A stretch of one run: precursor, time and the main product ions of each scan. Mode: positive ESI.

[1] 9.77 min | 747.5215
(58.9905,91); (216.1417,999); (217.1413,227); (218.1429,239); (219.1378,91); (341.0783,94); (390.2812,94); (435.3266,120); (470.6772,98); (537.3071,109); (537.3412,263); (563.3525,123); (593.3412,150); (666.3851,87); (730.5917,100); (742.9679,94); (745.5134,96); (747.5171,296)

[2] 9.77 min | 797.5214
(192.8760,61); (241.1163,61); (316.1054,65); (321.1357,61); (341.2202,63); (353.7968,68); (438.3257,71); (439.3168,63); (445.2880,65); (464.3070,74); (469.3138,71); (543.4282,68); (659.3447,78); (708.0721,64); (737.4827,67); (793.6245,63); (795.4219,112); (797.5164,999)

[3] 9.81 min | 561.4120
(55.0461,86); (146.0721,78); (198.1353,78); (247.1364,78); (263.1604,143); (275.1488,83); (295.1420,102); (309.0435,83); (315.2213,87); (317.2151,84); (328.2974,84); (336.2166,100); (353.2354,130); (361.2405,213); (369.0629,84); (520.7733,94); (559.3777,249); (561.4100,999)

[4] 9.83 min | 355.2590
(45.9014,68); (113.0792,68); (131.0971,94); (136.9468,74); (166.0135,68); (173.1376,98); (187.1510,96); (217.0567,81); (219.2083,83); (251.2778,72); (276.2895,68); (286.1717,78); (311.2839,70); (313.2867,124); (336.1846,90); (352.3460,81); (352.3657,81); (355.2568,999)

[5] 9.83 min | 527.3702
(121.1067,47); (133.0986,48); (179.1093,56); (201.0966,46); (251.1390,62); (273.0998,47); (280.0337,68); (301.2195,46); (302.0344,50); (444.3178,46); (460.1248,52); (467.3531,117); (475.8347,51); (504.9325,49); (524.6111,70); (525.2882,118); (525.3973,64); (527.3729,999)

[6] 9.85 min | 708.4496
(109.1019,16); (135.0804,16); (216.1403,48); (217.1431,35); (218.1345,33); (235.0942,18); (287.1214,17); (328.6907,17); (493.3136,274); (494.3172,92); (494.3764,18); (495.3095,30); (519.3298,282); (520.3364,58); (631.6021,16); (649.4494,16); (705.4728,28); (708.4458,999)

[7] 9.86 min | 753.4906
(165.0887,64); (221.1328,64); (325.9183,80); (341.0769,76); (379.2220,66); (397.0957,84); (397.1967,76); (537.3583,62); (546.2760,87); (614.7304,62); (669.3940,64); (724.7184,69); (749.4266,87); (749.4640,64); (749.5284,74); (750.5228,122); (751.5241,75); (753.4852,999)

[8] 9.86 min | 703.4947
(120.0923,83); (128.0904,86); (147.0842,88); (210.8268,102); (216.1420,999); (217.1464,306); (218.1336,140); (227.9566,81); (233.1919,88); (242.1589,90); (243.1696,81); (329.8970,83); (399.1699,85); (488.3487,95); (493.3122,273); (494.5651,97); (519.3274,204); (576.8821,86)

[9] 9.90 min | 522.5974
(184.8882,78); (185.8865,74); (186.1362,81); (207.7716,92); (263.0672,79); (270.3150,107); (273.1840,78); (298.3542,81); (364.0481,76); (466.4590,94); (519.3544,78); (519.4101,111); (519.5699,101); (520.3663,74); (520.4019,99); (520.4299,147); (520.5855,116); (522.5955,999)

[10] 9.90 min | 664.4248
(147.1154,41); (160.0692,40); (203.1502,38); (217.1428,51); (241.1061,42); (263.1597,36); (329.2137,36); (449.2865,282); (450.2856,49); (451.2933,40); (475.3032,265); (476.3039,88); (477.2907,38); (495.2729,38); (662.3829,46); (662.4330,50); (662.4684,47); (664.4199,999)

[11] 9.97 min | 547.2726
(306.2677,120); (315.1916,130); (425.3429,112); (473.2072,155); (475.2344,116); (476.2256,139); (478.1277,120); (487.2286,141); (487.2679,134); (491.3606,112); (504.2526,153); (516.2523,112); (517.2495,109); (519.2824,173); (544.4088,132); (545.3914,187); (545.4238,202); (547.2698,999)

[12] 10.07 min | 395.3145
(88.9222,20); (132.1059,36); (149.0222,110); (150.0234,21); (157.0998,20); (166.0925,20); (167.0403,23); (182.9783,22); (187.1477,22); (235.2984,25); (285.1247,20); (307.9316,21); (316.7883,19); (331.1883,21); (338.3436,42); (393.2040,27); (393.2982,161); (395.3131,999)

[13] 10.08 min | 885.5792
(273.1845,41); (301.1364,48); (305.2116,46); (413.2647,320); (414.2698,75); (494.5643,414); (495.2986,999); (495.5667,196); (496.3033,386); (496.5802,58); (497.3017,53); (882.5648,53); (885.5753,137)

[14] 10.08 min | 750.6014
(301.1395,113); (302.1470,61); (360.3231,54); (413.2654,999); (414.2711,173)

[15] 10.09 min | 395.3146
(111.1171,52); (142.0329,55); (145.0178,44); (147.1179,53); (149.0261,74); (150.0240,71); (158.9608,48); (167.0384,45); (211.2315,43); (259.9669,39); (329.2402,44); (339.3587,47); (346.8755,51); (353.1718,44); (357.0084,39); (364.3599,40); (393.2945,228); (395.3139,999)

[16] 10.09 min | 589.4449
(110.1249,57); (118.1222,63); (235.1276,58); (249.8753,62); (250.1711,67); (283.2595,76); (284.2972,68); (359.2164,189); (361.2370,266); (362.2379,61); (365.1809,63); (521.3230,72); (555.3934,62); (565.8215,61); (585.4420,68); (586.4069,113); (587.4190,179); (589.4439,999)

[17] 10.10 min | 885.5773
(177.0930,85); (233.1603,97); (273.1814,124); (315.1718,82); (409.2414,80); (410.4860,117); (413.2070,139); (413.2630,306); (467.3066,84); (494.5642,999); (495.2969,575); (495.5681,296); (496.3082,164); (501.3288,82); (591.2552,152); (882.5551,144); (883.5760,124); (883.6790,97)

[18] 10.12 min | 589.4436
(105.0675,85); (125.0498,73); (185.0276,70); (203.1789,78); (273.1797,76); (284.2909,164); (318.8679,70); (343.2452,70); (361.2313,325); (362.2308,111); (371.2572,81); (379.2685,73); (445.4799,72); (451.3759,82); (530.2770,75); (586.3945,158); (587.4253,130); (589.4445,999)

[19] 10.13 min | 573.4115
(134.1018,64); (150.1363,60); (183.1077,73); (216.1417,364); (221.1185,74); (234.1613,66); (235.1338,63); (293.1302,62); (345.1991,90); (346.2053,76); (361.2379,906); (362.2362,135); (385.1164,63); (387.2456,298); (388.2582,116); (571.3530,108); (571.4244,74); (573.4105,999)

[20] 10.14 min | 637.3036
(209.1138,116); (226.9499,164); (256.3217,122); (355.2523,144); (362.9211,170); (407.1959,156); (435.2198,128); (463.2085,248); (477.2264,272); (515.2473,124); (565.2711,132); (578.2920,146); (579.2919,128); (633.4463,134); (634.4012,124); (635.3784,128); (635.4998,197); (637.3008,999)

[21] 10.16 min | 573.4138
(142.8478,104); (212.1063,102); (212.8547,93); (216.1515,149); (217.1425,105); (251.1042,94); (262.8634,116); (273.1825,202); (343.2536,167); (345.2051,156); (361.2325,180); (374.7053,93); (387.2412,111); (530.4426,111); (556.4783,102); (570.4180,133); (571.3961,183); (573.4082,999)

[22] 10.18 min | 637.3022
(305.2946,120); (421.2352,137); (451.3009,120); (460.2574,118); (477.2159,236); (478.2296,144); (519.2922,133); (561.2939,159); (570.4341,133); (575.4504,118); (578.2923,253); (579.2889,209); (580.3077,183); (633.4386,120); (634.3277,122); (634.4155,133); (635.4218,345); (637.3043,999)

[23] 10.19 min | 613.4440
(152.1504,88); (181.2011,91); (252.2411,86); (273.1803,258); (295.1121,86); (326.3396,86); (336.3257,86); (365.1668,82); (385.2339,209); (386.2378,100); (478.5043,86); (479.2360,100); (499.3670,91); (513.3259,90); (515.3394,105); (599.6098,119); (611.4318,207); (613.4456,999)

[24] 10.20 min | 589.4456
(218.1750,12); (223.1351,12); (263.1765,17); (275.1575,31); (284.1774,13); (289.8733,12); (292.1644,13); (296.1314,11); (314.9921,11); (359.2183,13); (361.2344,194); (362.2368,40); (520.3854,18); (545.3930,12); (586.4195,16); (587.4301,61); (587.5426,11); (589.4438,999)

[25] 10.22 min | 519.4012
(107.0825,76); (121.1022,77); (130.1485,74); (151.0694,77); (163.1156,82); (201.1219,106); (260.1310,84); (264.1362,82); (270.3141,160); (280.2066,79); (293.1763,71); (362.2349,74); (417.3007,72); (435.4807,79); (481.2855,213); (517.3656,169); (517.4604,374); (519.4008,999)

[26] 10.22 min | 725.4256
(123.1079,67); (337.1751,76); (379.1894,174); (380.2014,132); (397.1973,335); (398.2004,137); (399.2085,68); (439.2130,131); (457.2260,82); (605.3734,141); (606.3784,95); (665.3989,439); (666.4063,301); (685.4386,197); (686.4229,114); (721.4885,88); (723.4879,82); (725.4218,999)

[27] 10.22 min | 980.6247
(589.4439,57); (643.2873,999); (644.2902,492); (645.2943,109)

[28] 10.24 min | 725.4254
(118.0875,123); (147.0839,113); (205.0793,143); (337.1807,198); (379.1845,442); (380.1939,113); (397.1995,299); (439.2048,129); (499.2245,200); (589.4443,192); (605.3821,131); (665.4018,602); (666.4076,420); (667.3760,157); (685.4271,147); (686.4310,117); (723.6452,127); (725.4199,999)

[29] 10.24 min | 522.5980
(135.1195,38); (161.9682,41); (172.0520,42); (218.0481,75); (226.0492,43); (241.0789,38); (273.1804,45); (282.2753,44); (385.1665,38); (434.2760,38); (475.9285,42); (482.2910,61); (485.3720,38); (519.4072,87); (520.3660,100); (520.4120,102); (520.5809,96); (522.5947,999)

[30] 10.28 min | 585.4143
(147.0745,172); (161.1362,199); (177.1301,172); (181.1095,196); (236.1726,179); (261.1439,281); (313.1999,182); (341.2082,453); (357.2024,446); (358.1993,213); (359.2126,522); (361.2331,735); (382.2899,182); (426.2267,192); (559.2463,185); (583.3978,271); (583.4643,261); (585.4150,999)

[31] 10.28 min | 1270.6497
(634.3124,62); (635.3218,999); (636.3289,475); (637.3316,111); (657.3074,48); (658.2955,52)

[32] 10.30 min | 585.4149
(123.0947,597); (167.0382,749); (211.1017,630); (241.1600,586); (243.9372,543); (276.1505,521); (321.2754,554); (343.2245,760); (360.2260,554); (400.9898,640); (447.9007,554); (485.3327,999); (485.3663,608); (521.3422,575); (554.3538,597); (582.4542,630); (583.3715,814); (583.4800,944)

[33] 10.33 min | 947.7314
(158.9613,78); (273.1125,82); (290.2154,80); (301.1940,90); (309.0751,96); (330.9281,82); (345.9940,78); (415.2741,94); (456.8895,84); (485.3620,999); (486.3706,292); (494.5685,101); (495.5775,108); (496.2841,110); (502.3724,87); (541.4675,80); (553.3301,87); (694.3332,82)

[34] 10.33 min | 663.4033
(177.0885,179); (218.0485,75); (252.8731,73); (311.1738,76); (314.1623,75); (314.1940,108); (412.2621,81); (478.2942,73); (511.3186,109); (571.3430,163); (603.3817,406); (604.3809,153); (619.4222,83); (660.4849,90); (661.3522,77); (661.4465,208); (661.5220,112); (663.4086,999)

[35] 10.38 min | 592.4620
(252.8727,126); (269.9735,119); (270.3268,115); (298.3232,124); (315.1609,113); (341.2072,149); (342.2049,131); (361.2367,296); (363.2456,374); (381.2628,115); (460.2040,124); (483.2026,122); (523.0962,126); (563.2627,126); (589.4430,999); (590.3177,147); (590.4351,432); (592.4589,501)

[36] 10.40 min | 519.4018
(189.0858,155); (193.1218,151); (216.0719,175); (221.1514,306); (239.1115,155); (239.1613,371); (256.3055,172); (268.2921,151); (270.3195,199); (351.2554,168); (423.1461,151); (441.8239,155); (451.3288,168); (479.9315,161); (481.3234,155); (517.3628,237); (517.4601,292); (519.4008,999)

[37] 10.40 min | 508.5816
(165.0962,58); (219.0957,73); (226.9471,65); (235.2434,63); (257.2878,62); (258.2848,58); (258.8896,58); (271.3206,88); (284.3389,62); (297.2311,70); (371.1519,59); (422.2254,82); (446.4291,76); (466.3215,60); (506.3557,70); (506.4138,66); (506.5726,98); (508.5793,999)

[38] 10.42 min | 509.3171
(127.0742,74); (144.0800,76); (185.8903,88); (249.1521,88); (261.1297,83); (270.3120,74); (321.2353,73); (352.7454,79); (461.3410,74); (463.2495,81); (489.3735,83); (506.2647,74); (506.3193,146); (506.3597,98); (506.5603,89); (507.3291,83); (507.3929,208); (509.3153,999)

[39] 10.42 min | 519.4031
(83.9034,147); (188.0418,139); (226.9629,147); (227.0409,150); (239.1512,210); (243.9583,152); (251.1604,131); (256.8794,133); (270.3130,131); (284.7821,144); (299.0594,142); (386.7737,139); (451.3480,210); (501.2216,133); (515.1022,142); (517.3548,158); (517.3886,188); (519.4008,999)

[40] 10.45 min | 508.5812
(64.9888,70); (163.1153,77); (171.0329,80); (206.1283,84); (256.2638,81); (282.1852,73); (341.8673,65); (427.0322,70); (435.4135,75); (441.2900,81); (451.1980,81); (464.3512,87); (476.2959,64); (505.2086,67); (505.3317,88); (506.3298,97); (506.5732,218); (508.5788,999)

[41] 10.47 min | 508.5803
(105.9278,70); (192.1162,69); (201.0422,73); (204.1924,73); (218.1949,70); (229.1988,73); (241.1127,69); (250.8290,67); (268.1256,66); (268.1582,70); (283.1853,66); (371.1674,72); (474.3188,70); (477.1577,76); (505.3345,115); (506.4175,67); (506.4700,100); (508.5763,999)

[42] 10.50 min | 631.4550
(116.9891,154); (216.1513,170); (226.9606,482); (237.1168,167); (243.9331,148); (275.1350,183); (362.9333,164); (430.9107,186); (433.2560,173); (447.2952,151); (448.2217,154); (459.2225,161); (499.8940,161); (561.2826,999); (562.2996,161); (628.3972,280); (629.4210,337); (631.4530,659)

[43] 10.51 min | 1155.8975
(263.1614,48); (361.2355,167); (362.2347,49); (589.4439,999); (590.4464,354); (591.4485,87)

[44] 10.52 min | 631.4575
(158.9653,799); (171.0641,608); (226.9477,636); (235.1306,500); (340.0775,490); (362.9228,563); (430.9207,627); (461.2367,944); (473.2301,572); (474.2458,554); (515.2650,536); (533.2490,981); (561.2852,999); (562.2770,690); (563.3091,954); (575.2993,781); (607.3035,590); (629.4283,718)

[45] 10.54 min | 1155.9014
(263.1613,85); (361.2345,176); (589.4440,999); (590.4467,335); (591.4516,106)

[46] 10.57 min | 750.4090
(93.0568,94); (247.2457,82); (303.1552,117); (379.0588,82); (409.1613,112); (449.0992,94); (566.8916,89); (568.3331,89); (606.0169,82); (693.3414,91); (695.3239,110); (697.3668,91); (709.3774,999); (710.3837,603); (711.3782,398); (712.3860,190); (713.3998,103); (747.5234,101)

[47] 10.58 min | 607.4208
(95.0856,68); (117.0647,67); (146.1130,70); (184.8867,77); (186.0196,72); (265.1413,67); (313.1824,71); (351.2323,194); (352.2427,71); (372.3391,67); (379.2411,128); (508.5198,72); (603.4556,95); (604.4149,105); (604.4766,115); (605.3364,126); (605.4173,634); (607.4138,999)

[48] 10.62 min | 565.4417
(362.9342,60); (433.2045,66); (434.2355,53); (435.2590,128); (436.2491,51); (447.2168,135); (448.2151,42); (449.8549,42); (461.2406,66); (507.2590,52); (535.2684,124); (535.3049,105); (536.2812,93); (537.2747,42); (562.4249,42); (563.3000,999); (563.4261,160)

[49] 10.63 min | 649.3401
(434.2384,32); (459.2182,51); (461.2302,68); (533.2593,64); (561.3266,43); (575.2802,45); (589.3119,314); (590.3177,84); (591.3257,42); (593.2704,70); (593.5048,32); (594.2648,33); (607.2976,71); (621.3412,37); (622.3400,35); (646.4410,53); (647.4275,108); (649.3372,999)

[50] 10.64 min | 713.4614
(115.1516,46); (165.1344,44); (326.1799,44); (406.1859,45); (424.3625,44); (479.3165,42); (541.3848,185); (542.3846,71); (589.4468,54); (627.4227,359); (628.4242,181); (629.4114,50); (698.4123,48); (709.4638,75); (711.4022,50); (711.4453,67); (711.5007,55); (713.4545,999)

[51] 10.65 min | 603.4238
(120.0875,101); (131.0827,108); (149.1302,110); (213.1092,97); (215.1011,105); (223.1346,99); (235.1370,110); (375.2126,632); (376.2160,291); (465.2231,99); (491.3181,103); (533.4509,103); (537.9006,105); (589.8293,112); (601.4178,236); (601.4367,268); (601.6332,148); (603.4180,999)

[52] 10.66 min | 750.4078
(319.1509,107); (341.1708,109); (343.1811,68); (361.2879,65); (382.0782,75); (447.2187,64); (457.2152,69); (528.2144,74); (669.4839,68); (693.3448,94); (694.3446,96); (708.6707,79); (709.3755,999); (710.3821,655); (711.3750,582); (712.3831,255); (713.3632,74); (747.4841,100)

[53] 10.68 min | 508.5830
(123.1188,48); (142.9428,53); (160.1298,42); (183.1212,56); (184.8933,52); (228.0235,79); (256.2656,55); (256.2970,55); (270.3043,76); (271.1459,50); (273.1190,45); (284.3252,47); (285.2998,44); (368.2835,56); (505.3428,47); (506.3380,64); (506.4231,55); (508.5774,999)

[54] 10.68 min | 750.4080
(221.1304,66); (280.2963,54); (280.8964,62); (385.2296,65); (447.0943,55); (497.3226,72); (527.2885,58); (543.2148,53); (613.4424,62); (686.4525,57); (693.3371,57); (694.3576,54); (709.3790,999); (709.7095,53); (710.3875,360); (711.3782,521); (712.3771,221); (746.4819,60)

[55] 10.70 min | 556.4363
(132.0536,62); (151.0940,55); (158.9636,62); (175.1152,71); (179.1066,58); (205.1613,61); (221.1100,54); (256.8131,55); (262.1928,57); (273.1800,72); (277.2066,57); (310.1156,55); (329.2371,71); (331.2473,57); (371.1772,66); (409.1450,59); (554.8727,58); (556.4348,999)

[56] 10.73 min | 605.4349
(119.0891,105); (131.0834,114); (185.1387,99); (243.1047,114); (244.1830,107); (258.0711,105); (317.2093,99); (333.1624,101); (333.2423,101); (359.2177,145); (376.2208,99); (377.2344,305); (379.2455,103); (462.2315,114); (519.4079,111); (602.4540,320); (603.4146,937); (605.4335,999)

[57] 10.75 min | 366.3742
(111.1165,82); (130.1614,66); (142.1246,94); (147.1165,86); (187.0035,67); (201.0171,93); (237.2226,67); (270.8933,71); (284.2955,115); (296.0418,71); (301.2125,72); (303.1395,136); (312.1720,82); (326.1598,89); (344.1570,72); (346.1751,72); (347.1719,88); (366.3712,999)

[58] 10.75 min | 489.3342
(69.0750,95); (211.0607,83); (250.0482,79); (254.1213,97); (263.2405,91); (265.1459,79); (273.1682,93); (361.3685,124); (371.8821,100); (385.3387,87); (388.1018,104); (446.0551,97); (447.4391,126); (469.4945,100); (473.8601,81); (486.3612,150); (487.3693,217); (489.3327,999)

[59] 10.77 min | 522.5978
(112.0588,18); (157.0516,17); (270.3127,34); (271.3196,18); (273.1841,19); (289.1749,18); (291.1851,19); (314.1297,18); (320.8629,21); (388.8544,26); (470.1623,20); (480.5327,18); (497.8935,20); (519.3380,19); (519.4114,21); (520.4106,24); (520.5758,79); (522.5947,999)

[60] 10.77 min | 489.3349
(123.0677,97); (180.1061,78); (221.0647,71); (221.2334,83); (226.9575,100); (237.1364,65); (259.1103,68); (303.1655,75); (368.9359,86); (387.1881,71); (417.3846,65); (421.3276,63); (429.3953,65); (451.3521,100); (486.3452,143); (487.3631,100); (487.4097,87); (489.3321,999)

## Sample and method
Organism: Cyanobacteria
Acquired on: maXis
Study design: A collection of cyanobacterial samples (plate 31) analysed by LC-MS/MS on a maXis instrument for GNPS molecular networking. Runs are fractions or extracts of different cyanobacterial strains, with no designed comparison between conditions.
Sample: method: maXis instrument
Study: Cyanobacterial collection Plate31
